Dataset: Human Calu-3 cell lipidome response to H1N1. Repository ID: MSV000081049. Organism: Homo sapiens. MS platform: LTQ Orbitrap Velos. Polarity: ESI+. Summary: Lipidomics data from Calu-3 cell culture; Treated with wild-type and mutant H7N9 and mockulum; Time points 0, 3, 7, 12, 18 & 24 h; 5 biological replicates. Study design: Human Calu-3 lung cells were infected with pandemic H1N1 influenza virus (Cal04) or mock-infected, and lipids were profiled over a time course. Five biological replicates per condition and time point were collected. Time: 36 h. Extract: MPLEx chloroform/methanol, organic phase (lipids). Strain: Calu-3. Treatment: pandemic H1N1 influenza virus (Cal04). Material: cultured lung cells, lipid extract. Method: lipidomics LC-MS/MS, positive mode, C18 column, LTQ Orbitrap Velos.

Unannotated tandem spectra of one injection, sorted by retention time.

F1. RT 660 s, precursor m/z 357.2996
mz_values: [312.9548, 331.0957, 153.0166, 134.1470, 305.9845, 246.1603, 318.6952, 211.1871, 163.1458, 209.8628]
intensity_values: [100, 91, 77, 65, 52, 42, 41, 31, 31, 29]

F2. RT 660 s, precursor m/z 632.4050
mz_values: [572.1915, 146.1174, 128.1072, 547.2310, 531.2554, 532.2665, 508.2624, 573.2034, 263.1258, 232.9843, 468.9561, 229.2745]
intensity_values: [100, 79, 74, 58, 27, 24, 17, 14, 14, 13, 12, 11]

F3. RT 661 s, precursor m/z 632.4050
mz_values: [572.2469, 614.3535, 547.2521, 615.3671, 589.3153, 146.0848, 560.0916, 597.3567, 591.0561, 511.3605, 532.4534, 588.2255, 573.2197, 537.2899, 510.2209, 427.2122, 318.3097, 266.2411, 576.3271, 390.2986, 558.6649, 432.1508]
intensity_values: [100, 85, 50, 20, 19, 18, 17, 9, 8, 6, 5, 5, 5, 5, 4, 4, 4, 4, 4, 4, 4, 3]

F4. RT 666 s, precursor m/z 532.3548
mz_values: [376.1747, 432.2368, 375.1708, 488.2995, 431.2332, 195.0022]
intensity_values: [100, 98, 54, 41, 27, 8]

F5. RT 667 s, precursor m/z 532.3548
mz_values: [488.3111, 432.2655, 487.4667, 431.2683]
intensity_values: [100, 18, 12, 4]

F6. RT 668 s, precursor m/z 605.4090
mz_values: [547.3532, 546.4161, 265.1865, 545.1221, 562.2656, 587.3539, 509.4967, 549.2161, 267.2340, 588.4752, 461.4703, 548.3934, 586.4941]
intensity_values: [100, 14, 9, 9, 8, 8, 8, 7, 7, 5, 4, 4, 3]

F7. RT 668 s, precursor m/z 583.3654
mz_values: [543.2537, 97.0760, 525.2471, 561.2609, 431.2248, 375.1534, 451.0377, 173.9243, 221.8268, 450.2573, 434.7926, 123.8668, 465.4949, 174.0324, 551.1522, 97.0170, 231.9102, 448.0005]
intensity_values: [100, 48, 46, 18, 10, 10, 8, 7, 7, 7, 6, 6, 6, 6, 6, 6, 6, 6]

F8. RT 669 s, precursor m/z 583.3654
mz_values: [525.2637, 565.3077, 523.2422, 520.1990, 423.0719, 487.3360, 566.2694, 571.4100, 482.0250, 442.5157, 547.5108, 341.0351, 521.2796, 542.1448, 540.1523, 495.3719, 527.3250, 548.2458, 551.4549, 339.3578, 560.0898, 543.1618]
intensity_values: [100, 29, 11, 8, 8, 7, 7, 6, 6, 5, 5, 5, 5, 5, 4, 4, 4, 4, 4, 4, 4, 4]

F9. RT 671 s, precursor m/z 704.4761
mz_values: [687.4210, 510.3229, 686.2524, 644.1317, 547.2560, 531.3070, 646.2318, 668.2836, 509.3184, 669.3409, 660.4484, 546.3406, 376.1502, 661.3646, 663.3311, 184.0332, 499.4146, 566.1675, 612.1296, 647.0993, 545.4664, 563.4966]
intensity_values: [100, 40, 32, 27, 24, 21, 16, 15, 14, 14, 12, 9, 9, 8, 8, 6, 6, 6, 6, 6, 6, 6]

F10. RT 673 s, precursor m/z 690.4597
mz_values: [672.3934, 673.4178, 630.3164, 632.4627, 531.3966, 532.3694, 646.3850, 655.4771, 547.3915, 597.4763, 545.3170, 602.8315, 668.4924, 631.6913, 615.8774, 503.2579, 647.2451, 654.2236, 649.1378, 629.6511, 617.2690, 550.2846]
intensity_values: [100, 79, 68, 63, 61, 57, 43, 40, 34, 28, 28, 25, 23, 22, 20, 19, 19, 16, 16, 15, 14, 13]

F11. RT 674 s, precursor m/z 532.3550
mz_values: [375.1713, 431.2337, 487.2961, 319.1088]
intensity_values: [100, 60, 14, 5]

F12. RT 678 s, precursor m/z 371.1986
mz_values: [261.3052, 314.9432, 131.1291, 328.9836, 160.0926, 292.8946, 227.0360, 327.0224, 127.1676, 197.0367, 295.7090, 311.8842, 320.2317, 172.9535]
intensity_values: [100, 94, 53, 50, 48, 48, 39, 37, 33, 32, 24, 22, 16, 16]

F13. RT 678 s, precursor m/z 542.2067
mz_values: [184.0729, 133.0852, 469.1141, 177.1125, 475.3260, 508.2011, 118.8549, 125.8858, 245.0898, 298.2811]
intensity_values: [100, 13, 8, 7, 6, 4, 4, 4, 4, 4]

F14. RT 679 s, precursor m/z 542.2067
mz_values: [525.4222, 524.5815, 497.6701, 527.2094, 403.2159, 423.8771, 401.3643, 360.2119, 515.3499, 482.1319, 382.2863, 456.6895, 421.4137, 487.3888, 500.0808, 145.9580, 184.0750, 473.3387, 215.1361, 385.1570, 267.1117, 486.0280]
intensity_values: [100, 57, 34, 12, 11, 10, 8, 8, 7, 7, 6, 6, 6, 6, 6, 6, 6, 6, 6, 6, 6, 5]

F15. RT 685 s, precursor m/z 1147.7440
mz_values: [1129.3408, 1145.2428, 1093.4594, 863.3313, 1104.4561, 1067.6575, 1100.6675, 1039.6531, 1105.9556, 363.2819, 1062.4978, 753.6432, 867.3167, 617.2866, 1122.8336, 378.3631, 1059.5164, 1117.8269, 1004.3889, 1011.2443, 1060.9388, 710.6479]
intensity_values: [100, 51, 49, 49, 48, 43, 43, 41, 39, 38, 36, 36, 34, 33, 30, 30, 29, 29, 26, 26, 24, 23]

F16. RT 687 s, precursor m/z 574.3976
mz_values: [115.0752, 375.1716, 431.2328, 229.1419, 487.2943, 518.2137, 303.2921, 211.1299, 429.2617, 106.9055, 440.8172, 377.3409, 405.8844]
intensity_values: [100, 42, 33, 17, 12, 8, 6, 5, 5, 5, 5, 5, 5]

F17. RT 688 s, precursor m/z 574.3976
mz_values: [557.3465, 487.2633, 556.4976, 574.4009, 457.3610, 514.5202, 518.5079, 517.3294, 343.1635, 445.2936, 229.1130, 486.3698, 530.0673, 490.3277, 386.8938, 389.3047, 410.7159, 485.1998, 488.3823, 512.4769, 548.1186, 489.3575]
intensity_values: [100, 48, 42, 31, 23, 14, 13, 12, 10, 7, 6, 6, 6, 5, 5, 5, 5, 5, 5, 5, 4, 4]

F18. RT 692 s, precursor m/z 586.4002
mz_values: [526.2653, 569.4780, 568.5377, 527.2769, 487.3657, 525.1674, 545.2038, 397.2361, 547.4145, 531.1760, 577.5854, 551.4342, 530.3015, 544.2819, 548.2316, 431.3960, 550.3005, 502.8372, 538.9369, 528.3997]
intensity_values: [100, 90, 31, 28, 23, 21, 11, 6, 6, 5, 5, 5, 5, 4, 4, 4, 3, 3, 3, 3]

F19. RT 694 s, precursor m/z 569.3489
mz_values: [511.2836, 510.2809, 393.0877, 405.3128, 133.0858, 531.2298, 152.8251, 188.1179, 513.7311, 121.0650, 191.7863, 257.2736, 337.9975, 197.8087, 174.0961, 320.1337, 532.2350, 341.9307, 176.9982, 353.3715, 155.1896]
intensity_values: [100, 20, 12, 9, 7, 6, 6, 5, 5, 5, 5, 5, 4, 4, 4, 4, 4, 4, 4, 4, 4]

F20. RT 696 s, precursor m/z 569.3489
mz_values: [511.2922, 551.2269, 560.3380, 552.4419, 513.2994, 449.1346, 509.1827, 554.4227, 517.4542, 510.2826, 393.2318, 524.7653, 512.0425, 487.4144, 362.0528, 435.1921, 523.1513, 405.1982, 493.2141, 398.4199, 439.2406, 415.4566]
intensity_values: [100, 47, 25, 23, 22, 15, 13, 11, 9, 9, 8, 7, 6, 5, 5, 5, 5, 4, 4, 4, 4, 4]

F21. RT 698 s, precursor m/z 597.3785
mz_values: [541.3186, 536.9713, 371.1201, 567.2281, 585.6003, 429.3137, 566.3397, 497.0013, 553.2120, 480.4362, 567.9632, 465.4207, 574.9312, 579.3601, 512.0355, 313.2018, 395.1532, 539.1824, 303.2160, 562.6024, 496.3938, 463.2024]
intensity_values: [100, 18, 16, 15, 12, 11, 10, 9, 9, 9, 8, 8, 8, 8, 7, 6, 6, 6, 6, 6, 5, 5]

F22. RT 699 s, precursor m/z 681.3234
mz_values: [194.9348, 663.2003, 664.3084, 672.7946, 621.2115, 531.2710, 637.2004, 625.1669, 623.3394, 519.0389]
intensity_values: [100, 22, 15, 7, 6, 4, 4, 4, 3, 3]

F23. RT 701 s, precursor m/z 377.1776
mz_values: [321.1152, 377.1777, 265.0522, 320.1125, 264.0500, 263.0464]
intensity_values: [100, 68, 35, 34, 27, 7]

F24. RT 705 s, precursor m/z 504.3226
mz_values: [376.1746, 432.2367, 375.1697, 488.2997, 431.2303, 257.1557, 413.9277, 118.9224]
intensity_values: [100, 70, 39, 23, 14, 3, 3, 3]

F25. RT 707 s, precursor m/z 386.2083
mz_values: [369.1305, 297.8991, 295.6971, 313.2937, 367.7683, 223.8854, 193.1043, 248.9620, 246.8308, 235.0933]
intensity_values: [100, 38, 35, 33, 29, 26, 18, 17, 13, 7]

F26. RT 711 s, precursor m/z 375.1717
mz_values: [319.1086, 375.1711, 263.0461]
intensity_values: [100, 55, 47]

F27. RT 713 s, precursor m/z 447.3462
mz_values: [431.1675, 391.1240, 429.2606, 327.2997, 404.0291, 389.3653, 309.0526, 384.0435, 365.0221, 123.1563, 387.0085, 307.2824, 430.3118, 185.0508, 369.1892, 417.8633, 301.1736, 400.3166, 417.1030, 297.1860, 367.2715, 251.0219]
intensity_values: [100, 59, 52, 27, 27, 21, 20, 19, 18, 16, 15, 14, 13, 13, 13, 12, 11, 11, 9, 9, 9, 9]

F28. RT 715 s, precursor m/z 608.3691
mz_values: [608.3699, 591.2121, 548.2485, 550.2923, 549.3383, 552.3779, 565.3297, 553.1511, 534.2749, 397.2350, 573.1901, 568.9193, 528.4487, 572.3680, 551.4838, 496.1232, 523.0916, 405.3437, 495.1566, 560.5142, 532.2574, 566.3428]
intensity_values: [100, 25, 19, 9, 7, 7, 5, 4, 3, 3, 3, 2, 2, 2, 2, 2, 2, 2, 2, 2, 1, 1]

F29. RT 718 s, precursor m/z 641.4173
mz_values: [623.2335, 614.6177, 581.2765, 543.2939, 556.4245, 531.3685, 583.3488, 510.3523, 585.2347, 219.1923, 606.4929, 567.2686, 596.4684, 370.1521, 624.3006, 453.3513, 533.3555, 441.2130, 451.4696, 567.9002, 525.5184, 544.3813]
intensity_values: [100, 46, 44, 41, 40, 39, 38, 36, 35, 33, 28, 25, 21, 21, 17, 17, 16, 16, 16, 14, 14, 14]

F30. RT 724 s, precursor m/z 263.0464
mz_values: [245.1071, 217.1771, 246.1352, 254.9121, 151.0409, 149.1195, 243.2907, 235.1298, 175.1166, 221.0840, 166.9765, 165.1410, 222.0674, 123.0375, 205.2020, 193.0792]
intensity_values: [100, 30, 18, 16, 9, 7, 7, 6, 6, 6, 6, 4, 4, 4, 3, 3]

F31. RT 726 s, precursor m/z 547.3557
mz_values: [375.1668, 133.0859, 319.1058, 121.0645, 431.2185, 519.1425, 330.4104, 126.9937, 484.3785, 383.2818, 155.9937, 99.0713, 123.0613, 97.8536, 210.1983]
intensity_values: [100, 26, 23, 21, 19, 17, 16, 16, 15, 14, 14, 14, 14, 14, 12]

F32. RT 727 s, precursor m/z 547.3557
mz_values: [530.4919, 487.3904, 538.7041, 529.3043, 488.3298, 489.3124, 455.4269, 511.1082, 515.3264, 473.4936, 503.0652]
intensity_values: [100, 92, 21, 21, 8, 5, 5, 5, 5, 4, 4]

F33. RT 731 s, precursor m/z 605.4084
mz_values: [547.3743, 546.3466, 587.2880, 545.2425, 520.1790, 588.4755, 509.3694]
intensity_values: [100, 19, 13, 10, 9, 7, 5]

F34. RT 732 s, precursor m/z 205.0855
mz_values: [187.1336, 149.0896, 164.1038, 109.1497, 146.9579, 177.1292, 145.0689, 202.0505, 152.0996, 188.0909, 186.1258, 113.0198, 161.1146, 81.0307, 116.0991, 200.2393, 146.0592, 108.0233, 90.9261]
intensity_values: [100, 66, 63, 22, 22, 20, 20, 16, 14, 11, 9, 7, 7, 6, 6, 6, 4, 4, 4]

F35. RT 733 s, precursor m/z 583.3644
mz_values: [565.1765, 525.2727, 566.3921, 523.0995, 539.2479, 547.3427, 323.0755, 531.0347, 571.8806, 567.3573, 455.1214, 540.2158, 522.3599, 499.0675, 449.2804, 482.2877, 463.2418, 496.8980, 498.1343, 526.1380, 575.0461, 521.2734]
intensity_values: [100, 56, 42, 39, 24, 21, 17, 16, 15, 15, 15, 13, 13, 12, 11, 11, 11, 11, 11, 10, 10, 10]

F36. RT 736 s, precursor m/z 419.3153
mz_values: [275.0734, 127.0826, 293.0986, 401.2431, 149.0082, 402.0698, 85.0816, 321.2197, 410.9095, 359.0742, 71.0384, 297.0775, 361.1557, 335.0160, 355.9765]
intensity_values: [100, 47, 31, 17, 11, 11, 8, 6, 5, 4, 4, 4, 4, 3, 3]

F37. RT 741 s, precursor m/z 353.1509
mz_values: [335.1357, 233.0457, 293.0090, 297.1830, 254.1284, 336.2091, 307.2409, 317.2870, 325.1416, 309.0423, 156.1631, 205.0018, 279.2442, 235.1866, 280.2054, 104.9957, 253.3050, 151.0581, 239.2460, 193.1814, 311.0573, 311.9879]
intensity_values: [100, 80, 16, 13, 11, 8, 8, 8, 7, 7, 7, 5, 5, 4, 4, 4, 4, 4, 4, 4, 3, 3]

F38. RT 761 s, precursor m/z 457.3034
mz_values: [156.1380, 157.1416, 372.1651, 199.0685, 146.9818, 124.9123, 117.8698, 147.8462, 117.1311]
intensity_values: [100, 52, 19, 7, 6, 5, 5, 4, 4]

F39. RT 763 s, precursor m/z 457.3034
mz_values: [399.2781, 439.3929, 157.1144, 156.1393, 397.1054, 440.1897, 421.0393, 394.1604, 337.1054, 372.0957, 359.0709, 325.3009, 412.8774, 372.9452, 383.2850, 414.3542, 422.0371, 308.2545, 367.0338, 351.1701, 398.3080, 303.0988]
intensity_values: [100, 36, 23, 23, 18, 14, 11, 9, 8, 8, 7, 7, 6, 6, 6, 6, 6, 5, 4, 4, 4, 4]

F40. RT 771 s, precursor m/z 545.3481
mz_values: [527.2590, 528.2214, 501.0139, 484.9138, 459.9418, 485.9563, 425.4310, 487.1209, 525.9625, 460.9333, 469.4987, 536.3853, 386.1897, 255.3110, 205.1932, 361.3380, 323.1885, 518.1692, 219.0872, 392.9969, 413.2032, 369.9381]
intensity_values: [100, 54, 31, 27, 26, 25, 23, 18, 16, 11, 10, 9, 7, 7, 7, 7, 7, 7, 7, 7, 6, 6]

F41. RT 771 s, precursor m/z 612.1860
mz_values: [357.0664, 279.1136, 355.0691, 356.0698, 539.0983, 223.0511, 299.0620, 221.0844, 149.0447, 285.0096, 402.9814, 595.1627, 287.0059, 281.0503, 335.1812, 417.0326, 301.0552, 223.0810, 239.0953, 271.2025, 286.0057, 565.1492]
intensity_values: [100, 61, 59, 33, 33, 33, 23, 21, 20, 20, 18, 18, 17, 13, 12, 11, 11, 10, 10, 9, 8, 8]

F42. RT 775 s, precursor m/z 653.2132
mz_values: [635.2817, 636.2363, 593.1928, 568.1478, 609.2520, 608.6094, 597.1042, 487.2014, 573.3239, 533.3259, 514.5709, 594.6260, 582.9611, 607.2996, 578.2783, 569.1516, 581.2012, 571.5219, 536.1234, 565.4349, 595.4811, 616.8207]
intensity_values: [100, 83, 37, 31, 19, 16, 14, 14, 13, 13, 13, 12, 11, 11, 11, 11, 10, 10, 9, 9, 8, 8]

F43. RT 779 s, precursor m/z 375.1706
mz_values: [319.1088, 375.1713, 263.0463]
intensity_values: [100, 54, 44]

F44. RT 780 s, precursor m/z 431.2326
mz_values: [98.9841, 208.9526, 319.1086, 375.1714, 210.9496]
intensity_values: [100, 13, 10, 10, 7]

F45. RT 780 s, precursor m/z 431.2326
mz_values: [375.1790, 320.9128, 318.8940, 208.8960, 413.2593]
intensity_values: [100, 95, 47, 11, 5]

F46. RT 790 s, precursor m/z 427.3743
mz_values: [269.1066, 287.2386, 129.0462, 315.1719, 409.2129, 371.2094, 141.1187, 111.0317, 367.0493, 297.1585, 410.1993]
intensity_values: [100, 20, 15, 13, 8, 7, 4, 4, 4, 3, 3]

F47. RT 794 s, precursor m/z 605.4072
mz_values: [547.4084, 546.4505, 588.3085, 587.3076, 265.2365]
intensity_values: [100, 12, 6, 4, 4]

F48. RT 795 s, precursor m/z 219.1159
mz_values: [91.1258, 141.1054, 201.1649, 178.0895, 149.1154, 145.1229, 163.2080, 175.0545, 191.0695, 161.1905, 192.1429, 202.1786, 71.0587, 118.9838, 159.1718]
intensity_values: [100, 87, 35, 19, 18, 17, 14, 14, 12, 10, 8, 7, 5, 5, 4]

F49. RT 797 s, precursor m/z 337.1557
mz_values: [319.3030, 223.0926, 175.1331, 301.1115, 251.1086, 179.1008, 162.9455, 107.0183, 305.1659, 218.1783, 307.0553, 259.0948, 293.2284, 268.0310, 249.0872, 295.1198, 105.9472, 263.1756, 270.1711, 219.0926, 283.1999]
intensity_values: [100, 24, 15, 14, 13, 10, 10, 9, 8, 8, 8, 8, 7, 7, 6, 5, 5, 4, 4, 3, 3]

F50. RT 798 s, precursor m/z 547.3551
mz_values: [530.3806, 487.2359, 529.4532, 528.6414, 531.1606, 502.7708, 515.2108, 491.4829]
intensity_values: [100, 32, 25, 6, 4, 4, 4, 3]

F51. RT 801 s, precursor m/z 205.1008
mz_values: [201.9741, 203.1487, 187.1074, 149.1066, 201.0830, 177.0850, 164.0781, 200.1075, 121.1389, 123.1192, 161.1548, 163.1369, 188.1510]
intensity_values: [100, 86, 54, 37, 26, 13, 12, 9, 9, 8, 7, 6, 5]

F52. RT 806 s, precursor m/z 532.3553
mz_values: [375.1714, 431.2336, 487.2959, 319.1085]
intensity_values: [100, 46, 11, 8]

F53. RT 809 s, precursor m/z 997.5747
mz_values: [510.2817, 511.2844, 509.2780, 375.1596, 319.0852]
intensity_values: [100, 58, 50, 8, 3]

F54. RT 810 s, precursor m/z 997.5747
mz_values: [510.1618, 511.3753, 509.2638, 941.6376, 940.5383, 985.3409, 616.4653]
intensity_values: [100, 66, 34, 14, 8, 4, 3]

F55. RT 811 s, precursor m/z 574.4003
mz_values: [487.2580, 556.3294, 557.3958, 431.3402, 472.3535, 488.2657, 539.3622, 516.5366, 547.1393, 386.1201, 333.2443, 442.1460, 481.3815, 490.3379, 237.1850, 467.4527, 273.1733]
intensity_values: [100, 23, 21, 12, 10, 8, 7, 6, 5, 4, 4, 4, 4, 3, 3, 3, 3]

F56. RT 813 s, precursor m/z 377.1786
mz_values: [321.1151, 377.1776, 265.0521, 264.0500, 320.1123, 263.0465, 319.1074]
intensity_values: [100, 51, 42, 34, 34, 9, 4]

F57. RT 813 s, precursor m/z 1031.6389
mz_values: [975.4938, 974.5442, 976.5005, 919.6826, 1015.4412, 973.7571, 1012.4398, 545.2107, 957.6522, 918.6495, 1014.6519, 510.3601, 509.3310, 467.3842, 843.6295, 529.2809]
intensity_values: [100, 42, 37, 10, 7, 6, 6, 5, 5, 5, 5, 4, 4, 3, 3, 3]

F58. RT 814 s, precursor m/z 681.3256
mz_values: [195.0173, 606.9815, 555.2418, 664.0553, 501.1302, 577.4666, 625.2274, 593.3402, 658.6274, 208.9048, 138.8518, 540.3901, 533.2868, 336.8216, 419.0410, 587.9374, 620.5994, 440.2021, 482.6510, 524.3103, 497.7849, 416.0568]
intensity_values: [100, 93, 62, 53, 51, 50, 45, 43, 41, 40, 38, 34, 30, 25, 21, 20, 18, 18, 18, 16, 16, 14]

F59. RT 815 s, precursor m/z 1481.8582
mz_values: [995.6714, 1347.4058, 1213.6802, 1426.0333, 1426.9738, 1430.2585, 1456.7028, 1367.6438, 401.1663, 1324.3405, 1327.5614, 363.7818, 1463.6678, 312.1907, 1097.1370, 642.3454, 1068.9780, 834.6244, 939.4139, 971.5187, 1358.7563, 1340.6904]
intensity_values: [100, 49, 24, 19, 16, 15, 13, 11, 11, 11, 10, 10, 10, 10, 10, 9, 9, 9, 8, 7, 7, 7]

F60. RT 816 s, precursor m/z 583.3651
mz_values: [525.2503, 543.2529, 97.0760, 375.1568, 561.2633, 319.0922, 431.2314, 448.7047, 280.8407, 91.0696, 303.1261, 416.3867, 234.0558, 432.2290, 511.0908, 92.9185, 239.7576, 204.1065, 505.3566, 113.8822]
intensity_values: [100, 84, 81, 31, 16, 13, 10, 7, 6, 6, 6, 6, 6, 6, 5, 5, 5, 5, 5, 5]

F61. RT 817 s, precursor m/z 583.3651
mz_values: [525.3668, 565.3816, 518.8643, 567.1547, 547.3690, 527.4364, 195.9524, 509.1464, 433.9730, 551.0428, 443.4058, 581.3085, 532.5886, 409.4388, 542.3195, 472.2163, 436.4612, 285.2016, 428.3283, 567.9451, 526.3964, 487.4313]
intensity_values: [100, 14, 12, 12, 10, 9, 7, 7, 6, 5, 5, 5, 4, 4, 4, 4, 4, 4, 4, 3, 3, 3]

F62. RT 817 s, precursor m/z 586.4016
mz_values: [526.3217, 569.4004, 487.3855, 525.2773, 545.2747, 527.3480, 568.3890, 530.2347, 431.2763, 550.2556, 529.2881, 544.2864, 528.4243]
intensity_values: [100, 46, 35, 34, 15, 14, 12, 9, 5, 3, 3, 3, 3]

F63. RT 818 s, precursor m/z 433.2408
mz_values: [98.9841, 377.1774, 210.9496, 208.9527, 321.1144, 376.1763, 320.1118, 417.0876, 244.9971, 377.0899]
intensity_values: [100, 21, 18, 16, 9, 6, 6, 4, 3, 3]
